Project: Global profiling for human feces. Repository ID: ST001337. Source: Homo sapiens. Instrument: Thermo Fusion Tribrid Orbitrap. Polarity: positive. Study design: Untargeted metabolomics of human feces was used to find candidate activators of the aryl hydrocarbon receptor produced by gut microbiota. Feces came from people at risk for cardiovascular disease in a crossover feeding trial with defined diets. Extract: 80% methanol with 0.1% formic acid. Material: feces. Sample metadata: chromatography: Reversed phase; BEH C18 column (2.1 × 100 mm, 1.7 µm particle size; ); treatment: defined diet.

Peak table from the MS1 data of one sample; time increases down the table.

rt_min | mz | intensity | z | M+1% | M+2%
14.16 | 114.0664 | 9.6e5 | - | - | -
14.16 | 101.0599 | 8.6e5 | - | - | -
14.16 | 116.0708 | 8.5e5 | - | - | -
14.18 | 124.0395 | 1.6e6 | - | - | -
14.21 | 91.5049 | 1.7e6 | - | - | -
14.28 | 124.0395 | 1.6e6 | - | - | -
14.32 | 118.0865 | 1.9e6 | - | - | -
14.34 | 101.0599 | 8.2e5 | - | - | -
14.38 | 124.0871 | 9.3e5 | - | - | -
14.40 | 114.0664 | 9.8e5 | - | - | -
14.42 | 118.0864 | 1.9e6 | - | - | -
14.42 | 91.5050 | 1.7e6 | - | - | -
14.42 | 116.0708 | 8.1e5 | - | - | -
14.46 | 91.5049 | 1.8e6 | - | - | -
14.50 | 124.0395 | 1.7e6 | - | - | -
14.50 | 114.0664 | 1.0e6 | - | - | -
14.50 | 91.0089 | 3.0e5 | - | - | -
14.51 | 118.0865 | 2.0e6 | - | - | -
14.51 | 99.5125 | 1.3e6 | - | - | -
14.51 | 101.0599 | 8.2e5 | - | - | -
14.55 | 118.0865 | 1.9e6 | - | - | -
14.59 | 82.5374 | 8.1e5 | - | - | -
14.61 | 124.0395 | 1.6e6 | - | - | -
14.64 | 91.5049 | 1.8e6 | - | - | -
14.70 | 118.0864 | 2.0e6 | - | - | -
14.72 | 91.5049 | 1.8e6 | - | - | -
14.74 | 124.0871 | 8.8e5 | - | - | -
14.76 | 118.0865 | 1.9e6 | - | - | -
14.78 | 124.0395 | 1.5e6 | - | - | -
14.80 | 353.2686 | 1.6e5 | - | - | -
14.82 | 118.0864 | 2.0e6 | - | - | -
14.99 | 91.5049 | 1.8e6 | - | - | -
14.99 | 92.0065 | 1.1e5 | - | - | -
15.03 | 130.0864 | 1.3e6 | - | - | -
15.03 | 114.0664 | 9.4e5 | - | - | -
15.05 | 91.5049 | 1.7e6 | - | - | -
15.10 | 124.0871 | 8.5e5 | - | - | -
15.12 | 124.0395 | 1.6e6 | - | - | -
15.12 | 99.5125 | 1.2e6 | - | - | -
15.18 | 91.5049 | 1.6e6 | - | - | -
15.18 | 124.0395 | 1.5e6 | - | - | -
15.22 | 99.5125 | 1.2e6 | - | - | -
15.22 | 116.0708 | 8.4e5 | - | - | -
15.22 | 82.5374 | 7.9e5 | - | - | -
15.24 | 118.0865 | 1.9e6 | - | - | -
15.24 | 83.0378 | 1.0e5 | - | - | -
15.26 | 114.0664 | 1.0e6 | - | - | -
15.26 | 101.0599 | 8.2e5 | - | - | -
15.27 | 124.0871 | 8.9e5 | - | - | -
15.31 | 86.0967 | 7.1e5 | - | - | -
15.37 | 118.0865 | 1.8e6 | - | - | -
15.39 | 91.5049 | 1.7e6 | - | - | -
15.45 | 130.0864 | 1.2e6 | - | - | -
15.45 | 99.5125 | 1.1e6 | - | - | -
15.48 | 118.0865 | 1.7e6 | - | - | -
15.48 | 91.5050 | 1.5e6 | - | - | -
15.48 | 124.0395 | 1.4e6 | - | - | -
15.50 | 99.5125 | 1.1e6 | - | - | -
15.52 | 124.0395 | 1.5e6 | - | - | -
15.52 | 101.0599 | 7.5e5 | - | - | -
15.54 | 91.5050 | 1.7e6 | - | - | -
15.58 | 118.0864 | 1.9e6 | - | - | -
15.58 | 91.5049 | 1.7e6 | - | - | -
15.58 | 300.2898 | 2.3e5 | 1 | 20 | -
15.62 | 91.5049 | 1.6e6 | - | - | -
15.65 | 116.0708 | 8.2e5 | - | - | -
15.67 | 91.0089 | 2.9e5 | - | - | -
15.67 | 140.0707 | 1.3e5 | - | - | -
15.69 | 118.0865 | 1.8e6 | - | - | -
15.69 | 91.5050 | 1.6e6 | - | - | -
15.69 | 114.0664 | 8.9e5 | - | - | -
15.69 | 86.0967 | 7.1e5 | - | - | -
15.71 | 130.0864 | 1.2e6 | - | - | -
15.73 | 124.0395 | 1.5e6 | - | - | -
15.77 | 118.0865 | 1.7e6 | - | - | -
15.77 | 91.5049 | 1.6e6 | - | - | -
15.85 | 124.0395 | 1.5e6 | - | - | -
15.86 | 91.5049 | 1.7e6 | - | - | -
15.86 | 114.0664 | 9.9e5 | - | - | -
15.88 | 124.0871 | 9.7e5 | - | - | -
15.88 | 263.2370 | 1.8e5 | 1 | 20 | -
15.88 | 189.1305 | 1.4e5 | 2 | 19 | -
15.88 | 337.2738 | 1.1e5 | 1 | 21 | -
15.88 | 197.1193 | 9.9e4 | - | - | -
15.94 | 124.0395 | 1.5e6 | - | - | -
15.94 | 84.0810 | 5.8e5 | - | - | -
15.96 | 91.5049 | 1.6e6 | - | - | -
15.96 | 99.5125 | 1.3e6 | - | - | -
15.96 | 82.5374 | 8.2e5 | - | - | -
15.96 | 91.0088 | 2.8e5 | - | - | -
15.98 | 81.5209 | 8.2e5 | - | - | -
16.01 | 118.0865 | 1.9e6 | - | - | -
16.03 | 91.5049 | 1.7e6 | - | - | -
16.13 | 118.0865 | 1.8e6 | - | - | -
16.13 | 91.5050 | 1.6e6 | - | - | -
16.13 | 124.0396 | 1.5e6 | - | - | -
16.16 | 124.0395 | 1.5e6 | - | - | -
16.20 | 118.0864 | 1.8e6 | - | - | -
16.33 | 118.0864 | 1.7e6 | - | - | -
16.37 | 91.5049 | 1.7e6 | - | - | -
16.46 | 370.3550 | 9.2e4 | - | - | -
16.48 | 118.0865 | 1.7e6 | - | - | -
16.48 | 124.0396 | 1.4e6 | - | - | -
16.50 | 124.0395 | 1.4e6 | - | - | -
16.56 | 124.0395 | 1.5e6 | - | - | -
16.63 | 118.0865 | 1.6e6 | - | - | -
16.80 | 91.5049 | 1.7e6 | - | - | -
16.80 | 118.0865 | 1.6e6 | - | - | -
16.80 | 91.0089 | 3.0e5 | - | - | -
16.88 | 118.0865 | 1.8e6 | - | - | -
16.88 | 130.0864 | 1.2e6 | - | - | -
16.88 | 124.0871 | 9.3e5 | - | - | -
16.97 | 91.5050 | 1.7e6 | - | - | -
16.97 | 124.0396 | 1.5e6 | - | - | -
16.97 | 83.0378 | 1.1e5 | - | - | -
17.01 | 118.0865 | 1.8e6 | - | - | -
17.01 | 99.5125 | 1.2e6 | - | - | -
17.03 | 82.5374 | 8.3e5 | - | - | -
17.03 | 101.0599 | 7.3e5 | - | - | -
17.03 | 84.0810 | 5.8e5 | - | - | -
17.08 | 118.0865 | 1.7e6 | - | - | -
17.18 | 91.5049 | 1.6e6 | - | - | -
17.19 | 118.0865 | 1.6e6 | - | - | -
17.19 | 124.0396 | 1.4e6 | - | - | -
17.19 | 99.5125 | 8.3e5 | - | - | -
17.27 | 140.0707 | 1.1e5 | - | - | -
17.32 | 91.5049 | 1.6e6 | - | - | -
17.34 | 86.0967 | 6.8e5 | - | - | -
17.34 | 140.0707 | 1.2e5 | - | - | -
17.44 | 118.0865 | 1.7e6 | - | - | -
17.44 | 91.0088 | 2.6e5 | - | - | -
17.48 | 114.0664 | 9.8e5 | - | - | -
17.53 | 91.5049 | 1.5e6 | - | - | -
17.56 | 91.5049 | 1.6e6 | - | - | -
17.62 | 118.0865 | 1.6e6 | - | - | -
17.62 | 124.0396 | 1.3e6 | - | - | -
17.62 | 81.5209 | 8.0e5 | - | - | -
17.65 | 118.0864 | 1.6e6 | - | - | -
17.69 | 118.0865 | 1.6e6 | - | - | -
17.69 | 91.5050 | 1.5e6 | - | - | -
17.69 | 91.0088 | 2.8e5 | - | - | -
17.73 | 91.5049 | 1.6e6 | - | - | -
17.75 | 118.0864 | 1.7e6 | - | - | -
17.88 | 124.0395 | 1.5e6 | - | - | -
17.90 | 118.0865 | 1.7e6 | - | - | -
17.90 | 91.5049 | 1.7e6 | - | - | -
17.90 | 83.0377 | 1.0e5 | - | - | -
17.92 | 140.0707 | 1.2e5 | - | - | -
17.95 | 124.0871 | 9.3e5 | - | - | -
18.01 | 124.0395 | 1.3e6 | - | - | -
18.05 | 81.5209 | 9.5e5 | - | - | -
18.08 | 91.5049 | 1.6e6 | - | - | -
18.08 | 101.0711 | 3.0e5 | - | - | -
18.14 | 116.0708 | 7.8e5 | - | - | -
18.18 | 118.0864 | 1.7e6 | - | - | -
18.18 | 124.0395 | 1.5e6 | - | - | -
18.18 | 101.0599 | 6.8e5 | - | - | -
18.25 | 130.0864 | 1.2e6 | - | - | -
18.25 | 328.3210 | 1.2e5 | 1 | 23 | -
18.33 | 118.0866 | 1.5e6 | - | - | -
18.33 | 91.5050 | 1.5e6 | - | - | -
18.33 | 124.0396 | 1.3e6 | - | - | -
18.46 | 140.0707 | 1.2e5 | - | - | -
18.54 | 91.5050 | 1.6e6 | - | - | -
18.54 | 118.0865 | 1.5e6 | - | - | -
18.54 | 124.0396 | 1.3e6 | - | - | -
18.62 | 116.0708 | 7.4e5 | - | - | -
18.64 | 118.0865 | 1.6e6 | - | - | -
18.64 | 124.0395 | 1.4e6 | - | - | -
18.65 | 84.0810 | 5.3e5 | - | - | -
18.67 | 99.5125 | 1.2e6 | - | - | -
18.70 | 130.0864 | 1.2e6 | - | - | -
18.70 | 140.0707 | 1.1e5 | - | - | -
18.70 | 100.1123 | 1.0e5 | - | - | -
18.72 | 124.0871 | 8.9e5 | - | - | -
18.72 | 101.0599 | 6.7e5 | - | - | -
18.78 | 91.5049 | 1.6e6 | - | - | -
18.84 | 91.5049 | 1.8e6 | - | - | -
18.84 | 118.0865 | 1.6e6 | - | - | -
18.92 | 125.9864 | 6.8e5 | - | - | -
18.92 | 84.9599 | 4.0e5 | - | - | -
18.94 | 99.5124 | 1.3e6 | - | - | -
18.94 | 79.9969 | 9.2e4 | - | - | -
18.95 | 91.0062 | 2.9e5 | - | - | -
18.95 | 93.5035 | 9.9e4 | - | - | -
18.97 | 91.0089 | 4.3e5 | - | - | -
18.99 | 92.0066 | 2.0e5 | - | - | -
18.99 | 141.9835 | 1.7e5 | - | - | -
18.99 | 92.0051 | 1.3e5 | - | - | -
18.99 | 83.0377 | 1.1e5 | - | - | -
19.01 | 124.0395 | 2.0e6 | - | - | -
19.01 | 130.0864 | 1.7e6 | - | - | -
19.01 | 97.9915 | 1.5e6 | - | - | -
19.01 | 82.5373 | 1.5e6 | - | - | -
19.01 | 114.0664 | 1.2e6 | - | - | -
19.01 | 139.9880 | 4.6e5 | - | - | -
19.01 | 110.0089 | 4.0e5 | 1 | 16 | -
19.01 | 92.5037 | 4.0e5 | - | - | -
19.01 | 144.9823 | 2.7e5 | - | - | -
19.01 | 138.9802 | 1.1e5 | - | - | -
19.01 | 98.9616 | 1.1e5 | - | - | -
19.03 | 100.5102 | 9.8e5 | - | - | -
19.03 | 124.0871 | 9.1e5 | 1 | 9 | -
19.03 | 84.0810 | 7.3e5 | - | - | -
19.03 | 82.0140 | 4.8e5 | 1 | 12 | 20
19.03 | 202.0777 | 4.1e5 | 1 | 12 | -
19.03 | 111.0204 | 4.0e5 | - | - | -
19.03 | 99.5314 | 3.4e5 | - | - | -
19.03 | 184.9856 | 2.6e5 | - | - | -
19.03 | 123.0405 | 2.4e5 | - | - | -
19.03 | 282.9050 | 2.2e5 | - | - | -
19.03 | 83.5361 | 2.1e5 | - | - | -
19.03 | 143.9591 | 2.1e5 | - | - | -
19.03 | 151.0354 | 1.9e5 | - | - | -
19.03 | 239.9666 | 1.8e5 | - | - | -
19.03 | 83.0379 | 1.8e5 | - | - | -
19.03 | 91.0246 | 1.7e5 | - | - | -
19.03 | 140.9958 | 1.6e5 | - | - | -
19.03 | 112.0181 | 1.5e5 | - | - | -
19.03 | 101.5090 | 1.5e5 | - | - | -
19.03 | 318.8762 | 1.4e5 | - | - | -
19.03 | 273.9169 | 1.3e5 | - | - | -
19.03 | 88.0045 | 1.2e5 | - | - | -
19.03 | 145.9546 | 1.2e5 | - | - | -
19.03 | 148.0605 | 1.1e5 | - | - | -
19.03 | 147.1129 | 1.1e5 | - | - | -
19.03 | 186.9811 | 1.1e5 | - | - | -
19.03 | 247.1665 | 1.1e5 | - | - | -
19.03 | 112.1123 | 1.0e5 | - | - | -
19.03 | 376.2595 | 9.9e4 | - | - | -
19.04 | 89.0086 | 9.0e5 | - | - | -
19.04 | 115.9643 | 5.5e5 | - | - | -
19.04 | 167.0129 | 4.3e5 | - | - | -
19.04 | 82.0194 | 3.9e5 | - | - | -
19.04 | 99.0555 | 1.9e5 | - | - | -
19.04 | 178.2809 | 1.9e5 | - | - | -
19.04 | 140.9618 | 1.8e5 | - | - | -
19.04 | 98.0138 | 1.8e5 | - | - | -
19.04 | 88.9528 | 1.3e5 | - | - | -
19.04 | 146.9804 | 1.3e5 | - | - | -
19.06 | 102.0341 | 6.3e5 | - | - | -
19.06 | 255.9441 | 5.9e5 | - | - | -
19.06 | 91.0278 | 5.2e5 | - | - | -
19.06 | 112.9670 | 4.1e5 | - | - | -
19.06 | 369.3516 | 3.5e5 | - | - | -
19.06 | 178.2799 | 2.5e5 | - | - | -
19.06 | 92.5226 | 2.1e5 | - | - | -
19.06 | 232.9282 | 1.8e5 | - | - | -
19.06 | 90.0086 | 1.3e5 | - | - | -
19.06 | 128.0194 | 1.3e5 | - | - | -
19.06 | 91.5157 | 9.6e4 | - | - | -
19.08 | 124.0395 | 2.1e6 | - | - | -
19.08 | 97.9915 | 1.9e6 | 1 | 3 | -
19.08 | 130.0864 | 1.8e6 | - | - | -
19.08 | 143.9969 | 8.2e5 | - | - | -
19.08 | 88.0234 | 2.6e5 | - | - | -
19.08 | 82.5188 | 2.4e5 | - | - | -
19.08 | 77.0207 | 2.1e5 | - | - | -
19.08 | 171.1493 | 1.9e5 | - | - | -
19.08 | 79.5198 | 1.9e5 | - | - | -
19.08 | 267.1274 | 1.9e5 | - | - | -
19.08 | 110.5417 | 1.6e5 | - | - | -
19.08 | 99.0338 | 1.5e5 | - | - | -
19.08 | 114.4785 | 1.3e5 | - | - | -
19.08 | 81.0146 | 1.3e5 | - | - | -
19.08 | 139.0180 | 1.1e5 | - | - | -
19.08 | 157.1337 | 1.0e5 | - | - | -
19.08 | 85.5158 | 9.7e4 | - | - | -
19.08 | 121.5206 | 9.2e4 | - | - | -
19.10 | 214.9176 | 1.3e6 | - | - | -
19.12 | 344.8755 | 2.6e5 | - | - | -
19.12 | 129.9793 | 1.7e5 | - | - | -
19.12 | 112.9868 | 1.0e5 | - | - | -
19.14 | 89.5070 | 2.0e6 | - | - | -
19.16 | 82.0225 | 2.1e6 | - | - | -
19.16 | 91.5049 | 1.5e6 | - | - | -
19.19 | 113.9639 | 1.3e6 | - | - | -
19.19 | 225.9115 | 6.0e5 | - | - | -
19.19 | 98.5123 | 5.0e5 | - | - | -
19.19 | 146.1653 | 1.9e5 | - | - | -
19.19 | 93.5042 | 1.4e5 | - | - | -
19.25 | 113.9639 | 1.7e6 | - | - | -
19.36 | 124.0395 | 1.4e6 | - | - | -
19.44 | 230.8900 | 2.4e5 | - | - | -
19.44 | 110.0202 | 1.6e5 | - | - | -
19.46 | 133.9725 | 1.0e5 | - | - | -
19.52 | 90.0087 | 1.5e6 | - | - | -
19.52 | 77.9990 | 1.4e6 | - | - | -
19.52 | 90.5073 | 1.3e6 | - | - | -
19.52 | 90.0073 | 5.1e5 | - | - | -
19.52 | 90.0056 | 2.1e5 | - | - | -
19.54 | 113.9663 | 1.1e5 | - | - | -
19.55 | 88.5094 | 1.4e6 | - | - | -
19.55 | 154.9903 | 3.3e5 | - | - | -
19.55 | 89.5086 | 1.7e5 | - | - | -
19.59 | 118.5278 | 1.0e5 | - | - | -
19.61 | 77.9990 | 1.7e6 | - | - | -
19.63 | 98.5123 | 2.1e6 | - | - | -
19.63 | 124.0395 | 1.9e6 | - | - | -
19.63 | 101.0599 | 1.0e6 | - | - | -
19.63 | 86.0967 | 1.0e6 | - | - | -
19.63 | 97.5146 | 1.3e5 | - | - | -
19.65 | 287.8889 | 1.9e5 | - | - | -
19.67 | 130.0864 | 1.6e6 | - | - | -
19.67 | 96.9612 | 1.1e6 | - | - | -
19.69 | 113.9662 | 1.3e5 | - | - | -
19.78 | 86.0967 | 1.1e6 | - | - | -
19.80 | 96.9612 | 1.3e6 | - | - | -
19.80 | 101.0600 | 1.2e6 | - | - | -
19.86 | 130.0864 | 1.8e6 | - | - | -
